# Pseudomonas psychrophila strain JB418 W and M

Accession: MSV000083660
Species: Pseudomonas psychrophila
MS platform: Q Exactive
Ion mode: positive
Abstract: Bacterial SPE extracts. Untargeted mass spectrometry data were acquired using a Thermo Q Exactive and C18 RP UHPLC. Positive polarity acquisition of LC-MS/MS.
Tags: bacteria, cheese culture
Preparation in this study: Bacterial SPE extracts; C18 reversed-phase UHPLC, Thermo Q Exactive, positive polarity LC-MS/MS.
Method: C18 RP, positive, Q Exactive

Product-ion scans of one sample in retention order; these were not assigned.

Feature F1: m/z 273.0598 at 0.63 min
strong (>30%): 273.0597 159.0278
weak (<5%): 249.9264 222.9369 155.0620 80.0630

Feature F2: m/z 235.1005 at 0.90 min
strong (>30%): 137.0662 136.0618
medium (5-30%): 235.1006 110.0713
weak (<5%): 217.0947 211.9265 172.1205 166.0613 162.1030 154.8743 100.0474 99.0440

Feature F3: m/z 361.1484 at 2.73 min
strong (>30%): 361.1524 352.2249 331.0078 295.6824 239.1396 96.0807
medium (5-30%): 351.7321 349.0208 295.1891 289.0315 285.0569 274.1889 260.0056 238.1469 178.0586 113.1156 102.8993 95.1131

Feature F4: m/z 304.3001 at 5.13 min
strong (>30%): 304.2998 91.0542
medium (5-30%): 286.1801 212.2372
weak (<5%): 265.7794 244.1693 226.8917 208.8829 113.0595 101.0597 95.0855 90.9768 87.9155 85.0649 81.9253

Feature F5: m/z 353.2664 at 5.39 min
strong (>30%): 353.2661
medium (5-30%): 230.1404 158.9642 147.0802 90.9766 80.9480
weak (<5%): 305.2383 295.1510 239.0060 226.9517 223.0929 217.9435 216.9223 209.0784 195.0975 193.0840 181.0836 138.9433 123.0798 123.0413 95.0852

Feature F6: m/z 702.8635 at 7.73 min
strong (>30%): 226.9515 158.9643 90.9766
medium (5-30%): 430.9110 362.9276 294.9388
weak (<5%): 217.9004 81.9970

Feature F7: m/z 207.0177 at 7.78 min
strong (>30%): 115.9641
medium (5-30%): 184.0017 165.9912 165.1136 133.9746 116.9718
weak (<5%): 190.0978 166.0973 156.9908 149.0713 148.0864 138.9800 125.0708 124.0870 107.0605 84.9599 84.9458 83.0605
